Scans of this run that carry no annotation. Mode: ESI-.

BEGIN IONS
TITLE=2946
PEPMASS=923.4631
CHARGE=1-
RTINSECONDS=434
163.8022 160
214.8461 383
214.8712 999
327.2332 324
END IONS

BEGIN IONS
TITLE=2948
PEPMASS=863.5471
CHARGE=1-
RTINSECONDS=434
60.9862 939
90.9636 392
141.8627 375
213.0140 999
348.3514 445
554.3688 584
END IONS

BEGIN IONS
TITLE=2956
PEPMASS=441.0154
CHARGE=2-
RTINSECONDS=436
54.0671 54
60.9823 64
60.9883 67
60.9912 73
70.9193 59
79.3387 52
81.8161 55
95.9619 61
96.9587 98
106.2223 68
122.9752 52
129.4257 54
219.1114 52
221.4787 66
441.0160 999
END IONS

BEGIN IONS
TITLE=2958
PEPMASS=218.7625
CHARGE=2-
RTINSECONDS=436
52.5603 190
58.8352 192
59.1324 195
60.9883 463
66.2255 216
78.0043 221
79.0426 235
87.9248 204
97.0091 190
109.3910 208
132.9902 339
138.6802 234
170.9869 619
178.9921 898
182.1816 217
190.9908 327
198.9819 876
199.0008 999
END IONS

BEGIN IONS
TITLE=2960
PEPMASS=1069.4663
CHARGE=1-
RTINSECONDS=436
89.9574 683
121.0088 669
503.9412 860
648.2942 999
862.2421 836
910.0467 846
1054.0787 986
END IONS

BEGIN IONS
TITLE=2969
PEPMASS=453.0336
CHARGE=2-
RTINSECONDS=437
51.6128 112
60.6722 130
77.7009 98
88.2808 87
134.6811 91
137.9417 101
143.0108 271
213.0152 546
217.9570 374
246.3094 103
351.0304 110
426.3156 97
453.0376 999
END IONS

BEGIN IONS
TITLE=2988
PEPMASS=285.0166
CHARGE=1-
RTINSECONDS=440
60.9889 197
116.9463 68
148.9545 67
216.9888 150
244.9839 261
257.0214 999
264.9885 343
END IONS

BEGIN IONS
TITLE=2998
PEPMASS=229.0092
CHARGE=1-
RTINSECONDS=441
229.0091 999
END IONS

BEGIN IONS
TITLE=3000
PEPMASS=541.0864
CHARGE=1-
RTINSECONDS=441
88.9363 98
175.8285 119
213.0138 903
214.0408 112
392.3387 98
417.0613 115
497.0945 999
END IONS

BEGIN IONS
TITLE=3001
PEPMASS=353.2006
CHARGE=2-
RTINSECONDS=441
54.8207 25
60.8673 60
61.5638 25
61.6311 30
70.2497 27
73.6392 27
79.8226 27
79.8273 25
96.9589 287
111.0626 28
113.4794 25
115.2979 29
123.0764 26
142.3158 28
215.2934 162
215.3194 61
266.9879 37
302.2303 44
332.9866 38
351.4259 28
353.2005 999
END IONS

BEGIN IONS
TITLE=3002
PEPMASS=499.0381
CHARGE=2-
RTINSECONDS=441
60.8642 320
63.3726 159
108.8113 167
132.1024 172
132.6075 144
153.4576 156
189.1903 175
212.8250 158
215.2807 849
215.3065 352
337.8192 176
453.0325 999
END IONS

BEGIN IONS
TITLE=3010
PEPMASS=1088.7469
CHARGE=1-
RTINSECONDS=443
101.0707 529
143.1182 460
144.1022 274
186.1241 413
197.1286 999
256.2029 320
258.8371 289
292.8717 224
310.2141 240
713.8895 271
END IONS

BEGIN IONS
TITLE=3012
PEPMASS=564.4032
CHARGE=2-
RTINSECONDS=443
60.9865 114
60.9898 213
63.7229 124
81.0663 126
82.9953 126
121.6571 159
214.9744 291
215.0066 239
224.0686 174
269.9622 137
302.2378 283
339.3264 999
END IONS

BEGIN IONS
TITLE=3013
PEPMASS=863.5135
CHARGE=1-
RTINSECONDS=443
60.9867 999
72.0841 320
82.1180 392
213.0128 900
END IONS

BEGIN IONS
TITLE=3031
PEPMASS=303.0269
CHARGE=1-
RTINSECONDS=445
74.0413 106
75.1098 90
216.9899 275
217.1475 494
254.9860 128
257.0214 999
262.9928 248
282.9825 381
END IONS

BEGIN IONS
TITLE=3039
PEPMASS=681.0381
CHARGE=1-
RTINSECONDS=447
60.9888 584
60.9929 538
60.9959 578
97.0830 420
179.1158 409
275.2037 399
287.8815 446
302.2339 728
329.7978 426
337.1467 399
681.0362 999
END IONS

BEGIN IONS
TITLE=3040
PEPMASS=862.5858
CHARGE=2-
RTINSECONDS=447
435.0242 999
END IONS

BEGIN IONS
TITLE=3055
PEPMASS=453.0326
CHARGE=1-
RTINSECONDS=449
60.9918 97
93.1160 93
143.0107 220
153.8747 98
213.0141 554
272.2729 90
302.2362 181
453.0351 999
END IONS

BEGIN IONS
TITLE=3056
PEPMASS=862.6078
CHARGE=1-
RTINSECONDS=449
60.9891 679
60.9919 828
85.9311 468
165.8431 478
185.1192 485
213.0147 732
302.1883 999
551.7211 491
551.8303 574
602.8568 626
END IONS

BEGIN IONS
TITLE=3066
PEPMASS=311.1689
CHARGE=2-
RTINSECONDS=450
51.5854 12
53.6242 12
60.6925 17
74.7385 14
82.0397 11
84.2938 11
174.9554 13
183.0118 94
184.0184 23
217.4362 41
224.7011 13
230.8982 14
244.9827 14
250.9928 19
259.1385 12
290.9849 79
311.1689 999
END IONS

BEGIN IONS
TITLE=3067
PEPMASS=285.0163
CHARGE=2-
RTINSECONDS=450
60.9886 103
60.9915 82
138.9757 62
178.9915 123
216.9892 146
244.9836 223
257.0218 999
264.9853 319
302.2354 107
END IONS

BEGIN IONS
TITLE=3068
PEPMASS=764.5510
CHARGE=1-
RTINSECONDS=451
60.9907 947
77.0607 412
396.0762 422
634.3234 469
764.5516 999
END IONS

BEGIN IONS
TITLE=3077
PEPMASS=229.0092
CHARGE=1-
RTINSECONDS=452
229.0091 999
END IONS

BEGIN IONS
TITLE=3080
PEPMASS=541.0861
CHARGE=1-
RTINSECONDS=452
195.0235 107
203.8033 98
213.0140 834
379.6938 80
389.7973 95
436.8846 99
497.0969 999
END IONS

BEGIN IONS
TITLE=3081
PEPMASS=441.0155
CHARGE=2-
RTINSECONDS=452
57.5930 55
60.8163 136
78.1027 53
78.7862 76
89.8733 54
215.6726 343
278.7473 58
441.0162 999
452.3378 70
END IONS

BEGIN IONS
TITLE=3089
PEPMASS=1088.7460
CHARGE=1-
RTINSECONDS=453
101.0711 399
110.8844 275
143.1173 370
155.0817 534
159.1068 317
186.1239 587
197.1288 999
302.2362 813
443.0886 286
586.7684 354
966.3408 374
1088.7583 469
END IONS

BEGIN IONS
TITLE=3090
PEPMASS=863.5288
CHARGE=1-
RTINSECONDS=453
60.9897 615
97.1008 426
99.1025 400
145.0959 351
213.0144 999
290.3031 398
302.2365 842
373.1298 394
435.0219 514
455.5454 367
END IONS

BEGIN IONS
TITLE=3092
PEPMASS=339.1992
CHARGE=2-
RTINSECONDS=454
57.0261 20
59.6100 21
60.4762 20
60.7326 36
61.4242 23
173.1038 22
183.0118 111
216.6548 107
250.9940 23
278.9843 43
290.9866 33
298.9933 35
311.7983 21
318.9823 68
339.1999 999
END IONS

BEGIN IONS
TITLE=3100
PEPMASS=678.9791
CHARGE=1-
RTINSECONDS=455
60.9879 270
166.9920 999
297.1418 101
421.7230 101
434.8234 113
678.9746 113
END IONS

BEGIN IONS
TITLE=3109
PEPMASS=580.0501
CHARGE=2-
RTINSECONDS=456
59.0009 65
60.3455 71
60.9918 137
61.8689 61
89.7808 68
134.3581 71
150.1503 75
192.2842 76
205.8156 71
214.4277 68
265.1444 70
367.0345 147
459.3807 70
580.0493 999
END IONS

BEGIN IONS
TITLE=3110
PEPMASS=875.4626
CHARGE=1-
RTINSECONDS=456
60.9915 999
167.9354 414
193.9746 471
279.2345 632
302.1872 799
403.4066 428
624.3369 457
704.5212 488
719.0997 448
END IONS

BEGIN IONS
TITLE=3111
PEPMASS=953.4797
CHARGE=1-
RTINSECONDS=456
76.9200 615
184.8622 620
279.2325 999
324.3088 720
327.2362 726
END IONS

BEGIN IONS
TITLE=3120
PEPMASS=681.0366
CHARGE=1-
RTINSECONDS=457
60.9902 907
228.0006 390
302.2377 962
681.0318 999
END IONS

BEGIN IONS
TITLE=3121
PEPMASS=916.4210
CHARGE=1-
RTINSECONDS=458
68.9532 901
78.9580 999
96.9956 762
109.9189 880
182.1185 756
END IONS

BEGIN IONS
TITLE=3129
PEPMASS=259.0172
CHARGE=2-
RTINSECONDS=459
52.0554 7
52.8442 7
55.6290 7
57.4055 10
57.5808 7
60.6063 7
60.9892 18
111.9862 8
143.0104 98
154.9925 8
163.0167 23
174.9973 11
189.0184 9
190.9933 9
192.9884 19
211.0157 27
213.0140 292
218.9876 26
231.0257 12
239.0144 63
257.0053 12
259.0175 999
END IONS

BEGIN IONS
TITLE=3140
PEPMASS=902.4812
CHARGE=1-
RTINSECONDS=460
279.2321 999
302.2327 542
393.8453 448
431.6682 561
865.3369 584
END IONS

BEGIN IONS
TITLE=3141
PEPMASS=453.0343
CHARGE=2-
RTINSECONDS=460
60.9898 124
60.9929 98
66.9907 74
83.2303 77
92.9943 83
102.7770 80
120.7423 87
143.0096 135
183.0086 82
213.0131 531
215.5732 251
215.6109 96
239.0111 88
302.1926 137
384.8104 101
387.0263 85
453.0350 999
END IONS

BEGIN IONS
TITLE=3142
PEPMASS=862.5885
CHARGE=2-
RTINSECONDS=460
60.9877 999
84.0023 450
103.6058 458
197.5090 441
457.0076 491
END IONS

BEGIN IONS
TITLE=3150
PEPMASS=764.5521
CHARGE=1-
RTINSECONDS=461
60.7123 358
88.1047 272
217.0444 699
225.4789 329
248.5015 363
764.5481 999
END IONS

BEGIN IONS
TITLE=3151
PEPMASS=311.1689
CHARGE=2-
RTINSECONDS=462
53.4253 10
60.1713 16
60.9893 17
98.9545 11
118.9420 13
174.9547 17
175.9114 11
178.8568 12
183.0111 88
190.8467 12
217.0351 16
240.9921 13
250.9939 21
262.9923 16
270.9977 15
290.9832 84
311.1689 999
END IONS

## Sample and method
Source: Mus musculus
Acquired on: Thermo Q Exactive HF-X Orbitrap
Preparation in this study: Flash-frozen liver crushed, extracted with water/methanol/MTBE with EquiSplash internal standard, reconstituted in IPA; RP C18 BEH LC, positive/negative switching, top 5 DDA on Q Exactive.
Sample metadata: method: reversed phase C18 lipidomics, positive/negative switching; extract: water/methanol/MTBE liquid-liquid partition; material: liver; genotype: wild type; strain: C57BL/6J
Study: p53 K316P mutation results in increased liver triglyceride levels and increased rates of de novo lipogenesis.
